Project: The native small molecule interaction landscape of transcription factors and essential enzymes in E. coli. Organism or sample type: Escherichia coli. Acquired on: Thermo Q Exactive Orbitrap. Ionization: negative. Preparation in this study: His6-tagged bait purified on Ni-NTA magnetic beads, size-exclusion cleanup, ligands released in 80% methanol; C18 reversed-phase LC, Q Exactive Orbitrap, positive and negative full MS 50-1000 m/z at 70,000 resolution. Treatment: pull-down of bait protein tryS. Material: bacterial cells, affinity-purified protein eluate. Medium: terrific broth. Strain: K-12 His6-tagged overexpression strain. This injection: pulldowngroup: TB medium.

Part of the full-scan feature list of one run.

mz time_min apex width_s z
630.784 1.09 1.6e5 16 -
295.946 1.09 1.6e5 12 -
1101.651 1.09 1.5e5 7 -
674.797 1.09 1.4e5 16 -
954.724 1.09 1.4e5 5 -
125.991 1.09 1.4e5 6 -
293.931 1.11 8.9e6 12 1
359.902 1.11 8.3e6 10 1
399.895 1.11 6.1e6 10 -
824.725 1.11 6.0e6 13 1
122.966 1.11 4.8e6 27 -
930.689 1.11 4.1e6 12 1
465.866 1.11 4.0e6 10 1
253.938 1.11 3.4e6 12 -
296.919 1.11 3.3e6 18 -
505.859 1.11 3.2e6 9 1
362.891 1.11 2.8e6 18 -
685.774 1.11 2.7e6 12 1
738.756 1.11 2.2e6 12 1
184.967 1.11 2.0e6 33 -
1036.652 1.11 2.0e6 10 1
771.742 1.11 1.9e6 10 1
791.738 1.11 1.4e6 12 1
427.889 1.11 1.4e6 10 -
677.795 1.11 1.3e6 8 -
908.705 1.11 1.2e6 10 1
802.740 1.11 1.2e6 9 -
897.703 1.11 1.0e6 10 1
508.848 1.11 1.0e6 15 -
204.970 1.11 9.8e5 19 -
467.883 1.11 9.3e5 9 -
646.790 1.11 8.3e5 10 -
983.670 1.11 8.2e5 10 1
950.684 1.11 7.7e5 10 1
680.784 1.11 7.4e5 9 -
751.260 1.11 7.3e5 7 1
699.772 1.11 7.3e5 9 1
310.935 1.11 7.2e5 15 -
970.680 1.11 6.9e5 12 -
1003.667 1.11 6.9e5 10 1
1116.637 1.11 6.8e5 12 -
614.813 1.11 6.7e5 10 -
376.906 1.11 6.6e5 13 -
771.256 1.11 6.5e5 8 -
752.753 1.11 6.5e5 9 -
789.403 1.11 6.3e5 9 -
1142.615 1.11 6.3e5 8 1
270.942 1.11 5.8e5 18 -
666.280 1.11 5.5e5 12 1
754.081 1.11 5.3e5 9 -
838.055 1.11 5.2e5 10 -
333.923 1.11 5.1e5 10 -
824.238 1.11 5.0e5 7 -
786.749 1.11 4.9e5 10 -
1089.635 1.11 4.9e5 9 1
719.261 1.11 4.8e5 12 1
732.091 1.11 4.7e5 8 -
416.899 1.11 4.5e5 14 -
805.735 1.11 4.4e5 7 -
998.675 1.11 4.4e5 9 -
686.275 1.11 4.2e5 12 2
858.718 1.11 4.1e5 8 -
772.243 1.11 4.1e5 10 2
441.905 1.11 4.1e5 8 -
324.914 1.11 4.0e5 14 -
1056.648 1.11 4.0e5 12 -
593.807 1.11 3.9e5 8 -
739.257 1.11 3.9e5 13 2
633.293 1.11 3.8e5 13 2
1248.580 1.11 3.8e5 8 -
825.225 1.11 3.7e5 10 -
683.438 1.11 3.7e5 8 -
218.949 1.11 3.7e5 15 -
267.951 1.11 3.5e5 9 -
1195.599 1.11 3.3e5 6 -
792.239 1.11 3.2e5 9 2
966.009 1.11 3.2e5 8 -
482.871 1.11 3.2e5 13 -
1001.331 1.11 3.2e5 8 -
258.942 1.11 3.2e5 19 -
1035.680 1.11 3.2e5 9 -
430.878 1.11 3.2e5 12 -
944.020 1.11 3.1e5 7 -
983.183 1.11 3.0e5 6 -
707.768 1.11 3.0e5 12 -
749.761 1.11 2.9e5 8 1
1144.631 1.11 2.9e5 8 -
911.700 1.11 2.9e5 7 -
979.341 1.11 2.9e5 9 -
1120.631 1.11 2.8e5 10 -
1109.631 1.11 2.8e5 12 -
910.206 1.11 2.7e5 8 -
836.740 1.11 2.6e5 7 -
984.171 1.11 2.6e5 9 2
860.380 1.11 2.6e5 6 3
803.754 1.11 2.5e5 9 -
645.295 1.11 2.5e5 7 -
271.949 1.11 2.4e5 12 -
873.708 1.11 2.4e5 10 -
845.221 1.11 2.4e5 10 2
730.777 1.11 2.3e5 7 -
1354.544 1.11 2.3e5 7 -
931.190 1.11 2.3e5 7 -
964.681 1.11 2.3e5 9 -
242.947 1.11 2.3e5 12 -
878.207 1.11 2.3e5 12 -
1085.303 1.11 2.3e5 6 -
767.738 1.11 2.3e5 14 -
588.835 1.11 2.2e5 10 -
1037.155 1.11 2.2e5 8 -
892.712 1.11 2.2e5 9 -
588.793 1.11 2.1e5 20 -
942.705 1.11 2.1e5 6 -
931.358 1.11 2.1e5 7 -
785.253 1.11 2.1e5 7 -
979.670 1.11 2.0e5 9 -
1049.983 1.11 2.0e5 9 -
1036.166 1.11 2.0e5 7 -
302.931 1.11 2.0e5 10 -
338.929 1.11 1.9e5 12 -
673.793 1.11 1.9e5 9 -
1082.658 1.11 1.9e5 10 -
972.680 1.11 1.9e5 9 -
378.922 1.11 1.9e5 10 -
1107.294 1.11 1.8e5 7 -
706.779 1.11 1.8e5 9 -
1071.974 1.11 1.8e5 7 -
232.965 1.11 1.8e5 13 -
128.979 1.11 1.8e5 8 -
381.879 1.11 1.8e5 13 -
1226.593 1.11 1.7e5 10 -
800.763 1.11 1.7e5 8 -
951.186 1.11 1.7e5 12 2
1155.947 1.11 1.7e5 6 -
804.743 1.11 1.6e5 8 2
726.775 1.11 1.6e5 7 -
536.842 1.11 1.6e5 10 -
272.958 1.11 1.6e5 12 -
470.871 1.11 1.6e5 15 -
628.828 1.11 1.5e5 9 -
495.877 1.11 1.5e5 8 -
1268.574 1.11 1.5e5 7 -
694.802 1.11 1.5e5 6 -
909.033 1.11 1.4e5 11 -
252.954 1.11 1.4e5 9 -
1213.258 1.11 1.4e5 7 -
337.920 1.11 1.4e5 12 -
1177.940 1.11 1.4e5 7 -
401.910 1.11 1.4e5 8 -
612.796 1.13 7.5e6 15 1
718.760 1.13 5.0e6 12 1
506.831 1.13 4.5e6 19 1
546.824 1.13 4.2e6 18 1
190.954 1.13 3.2e6 24 -
665.778 1.13 3.1e6 12 1
632.792 1.13 2.7e6 13 1
652.789 1.13 2.4e6 14 1
256.926 1.13 2.3e6 21 -
559.813 1.13 2.1e6 14 1
402.883 1.13 1.8e6 18 -
166.956 1.13 1.7e6 22 -
758.752 1.13 1.6e6 12 1
468.855 1.13 1.5e6 15 -
844.720 1.13 1.4e6 10 1
579.809 1.13 1.3e6 13 -
877.706 1.13 1.2e6 9 1
1014.670 1.13 1.2e6 12 1
144.974 1.13 1.2e6 15 -
230.947 1.13 1.1e6 21 -
574.819 1.13 9.0e5 13 -
453.849 1.13 8.6e5 16 -
864.716 1.13 6.0e5 13 1
526.827 1.13 5.9e5 14 -
873.377 1.13 5.8e5 10 -
860.045 1.13 5.7e5 9 -
335.899 1.13 5.5e5 21 -
613.297 1.13 5.4e5 12 1
484.850 1.13 5.0e5 21 -
364.906 1.13 4.4e5 14 -
895.367 1.13 4.3e5 9 -
641.775 1.13 4.1e5 16 -
696.776 1.13 3.9e5 10 -
601.805 1.13 3.9e5 10 -
1098.652 1.13 3.7e5 10 -
560.315 1.13 3.5e5 14 -
590.814 1.13 3.1e5 18 -
825.059 1.13 2.7e5 7 3
789.737 1.13 2.7e5 7 3
555.806 1.13 2.7e5 19 -
522.863 1.13 2.6e5 12 -
800.721 1.13 2.4e5 14 -
354.892 1.13 2.1e5 18 -
917.698 1.13 2.1e5 9 1
389.876 1.13 2.0e5 14 -
282.940 1.13 2.0e5 10 -
813.733 1.13 2.0e5 10 -
336.912 1.13 1.9e5 14 -
1069.151 1.13 1.9e5 8 -
408.883 1.13 1.9e5 9 -
754.751 1.13 1.8e5 8 -
